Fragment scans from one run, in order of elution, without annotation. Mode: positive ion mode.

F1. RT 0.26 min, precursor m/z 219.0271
(82.944 9); (90.972 6); (128.020 8); (135.027 8); (138.020 6); (143.945 7); (144.998 7); (147.014 33); (149.994 9); (156.025 6); (161.007 9); (161.029 8); (168.100 12); (172.967 8); (182.959 6); (186.111 13); (190.058 6); (196.999 7); (200.091 7); (200.966 6); (205.993 7); (219.027 100)

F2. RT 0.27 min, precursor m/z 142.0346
(100.023 12); (101.009 19); (102.020 4); (110.996 3); (118.988 5); (119.019 35); (121.011 5); (124.025 19); (125.030 3); (125.984 7); (131.972 5); (135.996 4); (137.002 6); (137.030 8); (139.010 5); (142.036 100)

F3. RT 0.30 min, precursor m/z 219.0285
(83.046 42); (90.053 59); (114.090 32); (128.068 38); (129.002 91); (129.066 32); (138.054 41); (143.020 52); (147.019 89); (148.060 46); (154.085 46); (159.014 32); (172.095 56); (173.027 62); (173.094 50); (175.046 33); (177.025 53); (191.040 100); (200.105 70); (201.090 91); (201.129 39); (202.107 99)

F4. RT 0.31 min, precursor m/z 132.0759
(81.042 1); (86.059 1); (86.095 21); (90.054 13); (90.090 1); (91.927 1); (112.996 1); (114.091 5); (115.091 1); (116.059 1); (122.146 1); (132.077 100)

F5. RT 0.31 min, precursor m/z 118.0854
(83.047 2); (100.074 13); (101.059 19); (118.085 100)

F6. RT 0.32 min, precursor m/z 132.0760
(86.095 100); (90.053 11); (114.091 13); (132.076 49)

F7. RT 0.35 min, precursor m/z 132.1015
(86.095 88); (87.098 3); (132.101 100)

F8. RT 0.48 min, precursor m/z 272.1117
(121.027 10); (137.046 71); (139.022 12); (140.071 11); (141.067 18); (144.080 12); (146.063 11); (150.090 13); (164.058 10); (165.136 10); (167.049 11); (173.006 11); (173.131 10); (189.009 10); (231.087 22); (232.972 11); (238.052 13); (238.135 18); (252.060 15); (253.117 16); (256.068 12); (272.112 100)

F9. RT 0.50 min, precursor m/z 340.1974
(86.095 24); (132.101 100); (133.104 11); (137.045 8); (159.029 4); (175.047 4); (177.068 4); (195.067 4); (197.047 3); (201.038 4); (265.061 4); (271.091 4); (272.137 3); (274.098 7); (278.061 4); (307.105 3); (311.060 4); (323.126 4); (331.217 4); (338.178 7); (338.223 5); (340.194 4)

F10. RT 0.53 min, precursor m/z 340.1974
(86.095 39); (121.062 6); (127.029 6); (132.100 100); (133.104 12); (137.044 5); (153.044 4); (155.081 5); (159.027 5); (159.064 4); (167.035 7); (193.061 5); (244.058 4); (265.062 5); (274.094 11); (275.093 5); (292.102 9); (293.060 5); (324.109 4); (336.155 4); (338.098 4); (338.139 9)

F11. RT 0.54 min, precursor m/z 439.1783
(132.102 32); (137.044 4); (174.075 4); (188.055 3); (197.973 4); (202.076 3); (213.067 3); (224.093 4); (227.058 4); (228.094 6); (231.086 100); (232.086 10); (233.057 6); (254.069 4); (255.012 3); (286.104 4); (290.154 3); (308.134 4); (313.158 4); (339.217 4); (415.268 4); (437.136 5)

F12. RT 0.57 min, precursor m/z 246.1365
(113.033 100); (116.065 11); (118.089 17); (127.039 8); (132.101 10); (147.035 9); (154.054 11); (158.118 8); (171.113 21); (183.125 8); (185.121 10); (200.132 22); (201.128 23); (218.147 24); (227.066 12); (227.098 27); (228.127 15); (229.119 50); (230.103 9); (230.141 20); (237.052 8); (246.139 65)

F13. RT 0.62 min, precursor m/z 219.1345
(85.027 27); (86.095 28); (116.071 30); (118.091 26); (125.060 17); (125.986 22); (144.101 27); (149.062 20); (156.110 24); (160.040 17); (162.038 20); (171.077 19); (173.127 36); (176.059 17); (177.006 16); (196.101 17); (200.098 28); (200.133 21); (201.061 31); (203.080 22); (206.057 16); (219.135 100)

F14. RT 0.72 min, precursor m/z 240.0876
(101.056 26); (122.024 17); (127.048 15); (140.033 56); (162.055 27); (165.100 10); (173.978 9); (176.023 11); (180.083 11); (181.094 26); (187.058 12); (189.024 10); (193.047 10); (194.080 10); (195.116 15); (197.034 11); (197.091 10); (206.042 15); (220.137 14); (223.029 15); (223.076 10); (240.084 100)

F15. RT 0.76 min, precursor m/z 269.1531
(84.077 5); (112.077 4); (121.060 4); (136.061 100); (137.046 16); (137.067 4); (138.075 5); (140.039 4); (152.056 59); (153.058 4); (179.045 9); (180.132 4); (190.100 4); (197.057 20); (222.098 4); (223.114 4); (224.142 4); (225.038 4); (235.036 4); (235.114 4); (251.133 4); (253.065 5)

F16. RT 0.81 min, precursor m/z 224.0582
(110.037 8); (116.050 19); (123.098 7); (140.080 10); (141.954 7); (143.068 6); (149.042 7); (159.969 6); (162.055 100); (163.061 43); (167.060 9); (172.950 7); (178.077 20); (179.028 7); (179.066 10); (179.091 8); (183.033 6); (183.066 8); (191.089 8); (191.115 12); (195.054 7); (206.111 14)

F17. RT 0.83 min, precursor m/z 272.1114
(84.080 4); (123.043 4); (127.042 7); (133.105 4); (136.061 8); (138.051 4); (138.099 5); (140.083 9); (146.058 4); (155.086 4); (157.049 4); (161.069 4); (175.109 4); (186.056 4); (211.059 6); (237.130 4); (239.152 5); (250.145 5); (253.090 4); (254.114 7); (270.148 5); (272.113 100)

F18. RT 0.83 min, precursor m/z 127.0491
(83.045 6); (84.040 7); (84.959 14); (85.111 4); (98.977 7); (121.983 6); (127.049 100)

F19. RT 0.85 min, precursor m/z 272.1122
(109.070 7); (113.023 6); (114.061 11); (127.029 7); (128.037 7); (137.061 6); (138.061 6); (140.082 6); (145.101 5); (191.185 6); (192.073 6); (197.055 12); (197.117 6); (198.093 7); (198.130 6); (203.048 7); (226.110 6); (227.095 8); (250.121 6); (256.088 6); (261.083 6); (272.112 100)

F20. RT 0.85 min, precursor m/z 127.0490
(84.954 12); (102.971 6); (110.029 11); (127.051 100)

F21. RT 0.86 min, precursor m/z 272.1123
(84.084 7); (114.059 9); (116.058 7); (120.080 6); (124.039 7); (148.118 7); (157.136 9); (158.997 8); (159.034 6); (170.072 7); (177.111 10); (192.065 8); (197.047 7); (198.161 6); (213.081 6); (229.118 7); (252.055 6); (253.067 9); (253.115 7); (255.142 7); (256.105 7); (272.113 100)

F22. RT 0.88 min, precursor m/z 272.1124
(84.080 7); (114.063 11); (115.040 6); (125.091 7); (137.041 7); (139.049 7); (143.036 6); (162.057 7); (164.076 7); (168.076 7); (171.170 6); (176.080 7); (185.033 7); (189.010 6); (189.136 6); (229.009 6); (235.114 7); (242.103 7); (254.104 12); (262.144 7); (270.146 10); (272.113 100)

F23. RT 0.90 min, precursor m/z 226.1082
(84.060 13); (84.959 14); (88.073 16); (96.042 25); (98.975 21); (108.044 30); (114.070 13); (121.038 13); (122.023 14); (123.043 14); (126.055 63); (147.053 16); (162.053 18); (167.074 14); (181.135 15); (183.032 15); (204.018 21); (204.101 13); (205.132 18); (208.112 23); (209.127 18); (226.109 100)

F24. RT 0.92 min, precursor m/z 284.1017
(95.085 9); (111.080 12); (115.035 8); (121.106 8); (129.101 15); (135.029 13); (152.055 100); (153.037 8); (153.067 10); (162.062 10); (166.084 16); (181.133 12); (183.079 8); (191.179 12); (219.212 10); (220.142 9); (227.098 14); (257.238 14); (265.112 10); (265.257 23); (267.124 8); (275.262 9)

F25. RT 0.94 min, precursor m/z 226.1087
(83.049 13); (85.024 8); (88.075 9); (97.080 11); (108.039 11); (116.069 16); (126.050 11); (140.034 8); (163.060 24); (166.052 8); (166.091 18); (167.073 23); (167.939 8); (181.100 9); (191.075 9); (193.097 9); (195.943 8); (204.036 8); (209.087 9); (211.146 9); (217.089 10); (226.109 100)

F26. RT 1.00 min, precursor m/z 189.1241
(84.077 10); (84.957 7); (86.094 100); (87.099 11); (88.038 7); (98.096 4); (115.026 12); (116.990 9); (120.079 4); (125.055 8); (129.104 6); (132.064 9); (142.126 15); (159.970 6); (170.130 6); (171.075 9); (172.134 9); (178.010 10); (189.126 55)

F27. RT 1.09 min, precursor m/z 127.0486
(81.031 4); (84.958 77); (86.980 5); (98.982 4); (100.065 7); (102.968 13); (110.009 5); (110.022 11); (127.050 100)

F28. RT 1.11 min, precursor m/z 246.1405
(100.103 16); (118.086 13); (120.084 14); (128.070 18); (129.101 17); (130.086 14); (132.958 15); (133.074 16); (144.043 14); (156.063 22); (167.117 15); (181.003 14); (190.136 14); (200.025 14); (200.127 22); (201.138 15); (208.128 13); (218.144 20); (227.142 14); (228.126 24); (229.115 31); (246.138 100)

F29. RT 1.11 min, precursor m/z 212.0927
(113.073 11); (116.047 8); (122.024 9); (129.979 10); (131.001 10); (136.010 11); (140.121 8); (149.061 7); (160.047 6); (162.094 10); (166.086 11); (167.060 7); (167.079 10); (167.131 9); (168.054 10); (176.075 13); (190.110 7); (195.076 15); (195.123 9); (195.998 5); (202.061 9); (212.091 100)

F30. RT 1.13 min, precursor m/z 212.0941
(86.096 12); (110.059 8); (115.070 9); (123.057 9); (125.066 8); (125.988 13); (126.054 11); (131.085 8); (137.081 9); (137.102 7); (142.086 8); (147.045 8); (147.063 8); (147.115 8); (148.078 8); (169.076 9); (175.087 8); (176.108 8); (181.043 12); (183.111 7); (185.042 7); (212.091 100)

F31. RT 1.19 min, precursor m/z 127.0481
(84.959 51); (100.033 8); (109.022 8); (127.048 100)

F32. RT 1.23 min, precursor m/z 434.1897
(127.084 10); (141.105 4); (149.022 4); (169.065 5); (169.098 13); (173.090 5); (186.079 4); (191.046 5); (201.067 8); (203.063 5); (218.093 4); (239.157 4); (252.088 6); (269.043 5); (272.110 7); (289.166 5); (347.166 5); (374.172 9); (374.766 5); (392.186 9); (432.206 9); (434.188 100)

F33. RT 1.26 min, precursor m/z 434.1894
(112.111 5); (121.063 4); (127.089 7); (131.058 4); (137.041 4); (152.057 14); (153.080 4); (159.060 4); (166.085 6); (169.100 20); (177.034 4); (201.070 20); (246.127 5); (250.143 4); (257.197 5); (266.110 4); (280.110 4); (347.164 4); (415.171 4); (417.181 4); (432.213 4); (434.190 100)

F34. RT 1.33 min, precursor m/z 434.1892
(127.054 7); (137.048 8); (145.042 5); (159.059 5); (169.099 10); (201.068 9); (208.068 3); (239.913 4); (250.130 5); (272.137 5); (291.176 4); (305.140 4); (323.163 6); (347.159 4); (373.146 4); (396.212 4); (406.210 4); (411.094 4); (416.178 9); (432.180 6); (432.227 5); (434.188 100)

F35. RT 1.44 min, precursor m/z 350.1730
(112.064 13); (130.089 15); (147.113 18); (176.083 15); (186.069 16); (187.145 18); (194.084 12); (207.087 13); (209.142 14); (219.121 18); (269.103 17); (305.113 25); (311.296 13); (327.162 25); (330.142 14); (330.180 22); (332.093 15); (332.119 13); (333.182 17); (333.276 14); (348.175 23); (350.177 100)

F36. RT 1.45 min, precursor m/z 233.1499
(86.094 6); (95.081 5); (114.071 8); (132.104 11); (138.079 6); (144.030 6); (150.971 9); (155.070 5); (155.088 6); (175.974 6); (184.038 7); (186.142 8); (187.148 8); (192.040 8); (192.976 7); (199.773 7); (204.065 6); (211.108 11); (215.132 6); (216.119 6); (231.077 6); (233.151 100)

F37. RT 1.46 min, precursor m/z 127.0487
(84.958 30); (86.955 8); (87.045 6); (90.073 9); (102.969 8); (109.029 18); (110.022 9); (116.971 8); (127.049 100)

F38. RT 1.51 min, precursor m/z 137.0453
(91.054 3); (94.063 7); (99.979 4); (117.956 4); (119.028 4); (120.042 5); (120.991 2); (128.036 4); (137.045 100)

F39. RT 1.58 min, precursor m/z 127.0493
(84.043 2); (98.966 3); (102.966 2); (104.972 3); (109.041 6); (109.064 2); (110.020 6); (110.039 3); (122.025 3); (124.004 2); (127.049 100)

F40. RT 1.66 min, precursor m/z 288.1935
(86.095 51); (126.092 20); (142.090 22); (143.119 44); (144.101 27); (158.095 21); (160.043 20); (170.056 25); (171.112 20); (171.147 56); (173.128 31); (185.169 20); (199.144 47); (241.076 26); (262.126 23); (264.143 22); (269.113 27); (269.152 27); (270.068 20); (270.110 21); (286.165 25); (288.195 100)

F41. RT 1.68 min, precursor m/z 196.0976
(84.078 6); (86.096 13); (94.064 4); (95.053 4); (96.039 5); (103.053 5); (111.987 4); (120.077 14); (132.954 7); (147.113 9); (150.053 4); (150.087 6); (155.974 12); (158.106 6); (165.061 7); (173.984 13); (174.036 5); (175.097 8); (175.116 5); (179.118 8); (188.122 8); (196.098 100)

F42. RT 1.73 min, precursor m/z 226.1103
(114.086 4); (116.066 5); (123.081 5); (126.057 8); (127.052 4); (129.106 4); (133.030 8); (136.074 4); (139.087 5); (142.090 6); (154.087 5); (170.913 4); (173.092 4); (180.068 6); (181.141 4); (182.047 6); (184.096 4); (204.118 4); (208.104 5); (209.093 9); (210.079 5); (226.110 100)

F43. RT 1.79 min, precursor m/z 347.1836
(84.043 9); (86.095 41); (116.069 19); (120.080 10); (130.086 12); (182.076 9); (185.166 41); (186.112 75); (187.116 12); (204.121 10); (213.160 57); (215.140 17); (216.098 9); (247.133 10); (295.162 15); (311.159 31); (312.161 10); (329.175 43); (337.174 9); (345.170 19); (345.192 15); (347.183 100)

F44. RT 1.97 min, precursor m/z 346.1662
(84.079 2); (86.094 3); (116.072 4); (136.072 2); (156.079 2); (184.076 7); (185.083 7); (186.093 3); (198.091 2); (246.114 6); (247.113 2); (284.129 14); (285.137 27); (286.134 4); (287.150 3); (296.127 2); (330.190 2); (337.192 2); (343.220 2); (344.159 4); (344.185 7); (346.165 100)

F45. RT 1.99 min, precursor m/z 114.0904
(90.945 5); (98.972 7); (114.090 100)

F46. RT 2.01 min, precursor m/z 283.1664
(83.061 5); (84.080 5); (86.093 7); (107.050 6); (114.068 9); (116.069 10); (130.085 4); (136.071 5); (142.085 5); (168.114 5); (173.093 9); (178.078 5); (181.045 5); (183.115 10); (184.113 5); (188.035 5); (211.125 5); (236.119 5); (264.124 5); (273.106 5); (281.167 6); (283.167 100)

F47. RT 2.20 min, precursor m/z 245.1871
(84.080 4); (85.029 4); (86.095 91); (105.067 4); (123.077 5); (132.102 9); (133.106 6); (147.094 4); (150.067 4); (162.110 4); (183.114 5); (185.239 4); (186.149 13); (199.114 4); (199.180 4); (215.144 6); (226.098 5); (236.027 5); (236.043 6); (237.151 5); (241.108 4); (245.188 100)

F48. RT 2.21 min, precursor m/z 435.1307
(107.049 28); (223.074 39); (230.046 34); (239.072 34); (241.084 33); (265.085 24); (269.084 90); (277.096 21); (293.077 31); (297.084 66); (315.086 22); (321.072 21); (339.090 22); (353.105 54); (371.105 29); (380.220 22); (389.125 76); (390.123 41); (417.126 57); (418.213 22); (433.202 91); (435.131 100)

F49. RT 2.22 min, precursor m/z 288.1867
(84.077 22); (112.075 22); (116.068 62); (117.072 25); (118.085 13); (128.109 15); (129.103 42); (130.085 12); (130.124 18); (132.099 25); (137.062 17); (143.118 33); (157.098 42); (171.112 18); (196.096 13); (234.157 19); (252.155 13); (271.167 15); (272.130 16); (286.171 17); (286.252 14); (288.185 100)

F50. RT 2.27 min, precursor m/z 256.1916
(84.080 5); (86.095 2); (91.053 2); (112.075 2); (123.043 3); (192.099 2); (193.141 2); (194.112 2); (211.137 3); (212.091 2); (213.069 2); (220.174 6); (221.167 2); (235.140 2); (237.123 3); (237.161 5); (238.181 19); (239.094 3); (239.185 3); (241.086 3); (248.135 3); (256.192 100)

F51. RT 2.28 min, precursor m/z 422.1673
(86.093 5); (130.051 5); (150.057 12); (151.040 29); (166.053 7); (178.051 12); (179.034 55); (182.043 9); (196.058 12); (238.070 7); (239.083 6); (243.135 5); (256.085 5); (298.097 13); (316.106 10); (358.116 100); (359.116 11); (360.118 5); (376.123 8); (405.181 5); (420.168 12); (420.229 16)

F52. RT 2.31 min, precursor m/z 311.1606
(86.094 5); (116.069 9); (147.092 7); (160.078 4); (175.129 5); (176.056 5); (180.102 5); (193.101 10); (208.096 5); (209.129 18); (210.125 7); (211.108 6); (245.224 5); (247.249 6); (253.120 6); (265.095 6); (266.103 4); (267.106 4); (278.111 15); (295.092 7); (309.183 100); (311.162 71)

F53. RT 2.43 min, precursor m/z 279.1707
(86.090 23); (114.087 28); (116.068 31); (117.068 23); (120.079 28); (131.120 28); (137.060 20); (151.059 21); (160.078 27); (163.098 29); (188.069 26); (191.072 58); (197.124 21); (199.115 20); (220.134 40); (229.198 34); (240.147 21); (256.115 35); (258.109 22); (260.133 23); (261.135 25); (279.168 100)

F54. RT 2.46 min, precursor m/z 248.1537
(84.079 2); (91.053 1); (112.111 3); (113.071 2); (119.049 3); (120.056 3); (129.138 3); (148.113 2); (155.118 15); (163.041 2); (203.223 1); (207.081 1); (210.069 3); (212.178 2); (225.091 47); (226.095 10); (227.146 4); (229.203 23); (230.206 3); (240.142 4); (248.154 100)

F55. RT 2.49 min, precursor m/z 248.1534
(84.080 4); (91.051 1); (107.047 2); (112.111 4); (115.105 2); (119.048 4); (120.058 2); (129.140 3); (131.048 1); (155.119 11); (172.146 2); (203.222 2); (210.068 2); (211.070 2); (212.178 2); (225.092 41); (226.096 8); (227.147 3); (229.203 22); (230.203 3); (248.153 100)

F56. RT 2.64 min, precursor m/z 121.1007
(79.052 16); (92.058 1); (93.069 13); (113.955 1); (121.101 100)

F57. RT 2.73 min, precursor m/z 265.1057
(84.079 5); (108.084 3); (108.100 3); (119.057 2); (120.080 4); (131.051 3); (132.042 3); (138.060 3); (143.084 4); (144.854 3); (145.095 3); (155.125 3); (186.091 3); (192.146 3); (205.162 3); (206.225 3); (214.084 3); (246.112 3); (251.824 3); (257.168 3); (263.173 4); (265.105 100)

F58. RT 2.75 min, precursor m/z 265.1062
(86.095 5); (98.060 4); (110.072 4); (119.081 4); (120.083 8); (128.060 4); (133.103 5); (179.032 4); (179.065 5); (183.116 4); (184.055 4); (224.096 7); (228.091 4); (233.136 7); (237.120 5); (242.061 5); (246.809 4); (247.142 5); (248.135 6); (256.135 5); (260.136 4); (265.104 100)

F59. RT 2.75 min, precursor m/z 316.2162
(84.079 10); (86.095 13); (101.060 4); (112.075 7); (130.085 53); (131.087 7); (157.135 20); (172.109 24); (185.130 17); (186.086 3); (186.131 4); (199.144 6); (200.074 4); (245.188 4); (271.148 3); (273.163 5); (296.196 3); (298.202 4); (299.206 4); (314.171 9); (314.209 100); (316.213 92)

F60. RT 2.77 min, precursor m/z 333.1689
(84.080 13); (86.095 16); (120.082 9); (132.043 7); (142.083 8); (146.064 12); (149.059 10); (176.991 7); (179.072 10); (201.122 8); (242.081 8); (245.092 18); (259.125 21); (260.126 13); (284.113 7); (291.146 95); (292.147 10); (302.142 8); (331.137 9); (331.167 10); (331.201 13); (333.168 100)

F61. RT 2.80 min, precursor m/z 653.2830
(124.077 14); (142.086 18); (148.073 24); (164.069 15); (239.118 15); (267.120 13); (287.143 48); (299.138 33); (305.152 38); (327.137 89); (328.136 17); (353.117 20); (468.212 71); (469.215 22); (494.188 26); (512.205 100); (513.209 36); (591.283 25); (592.277 15); (635.268 24); (650.265 16); (653.276 16)

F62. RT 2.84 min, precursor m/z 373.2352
(84.079 38); (86.096 100); (110.074 21); (114.057 21); (120.079 45); (147.043 20); (148.116 21); (185.167 30); (233.166 37); (243.137 46); (245.188 51); (280.115 21); (285.084 23); (291.203 26); (314.200 20); (353.196 21); (355.226 45); (362.133 21); (371.121 22); (371.175 75); (371.208 93); (373.234 73)

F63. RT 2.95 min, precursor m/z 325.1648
(86.095 39); (96.042 15); (110.066 23); (120.082 15); (123.043 16); (129.105 15); (165.098 22); (191.131 14); (243.147 17); (262.045 14); (263.161 49); (303.173 14); (306.116 18); (306.199 14); (307.159 26); (308.123 19); (308.176 19); (311.166 20); (323.132 31); (323.147 28); (323.195 47); (325.164 100)

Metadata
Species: Mus musculus
Instrument: maXis
Preparation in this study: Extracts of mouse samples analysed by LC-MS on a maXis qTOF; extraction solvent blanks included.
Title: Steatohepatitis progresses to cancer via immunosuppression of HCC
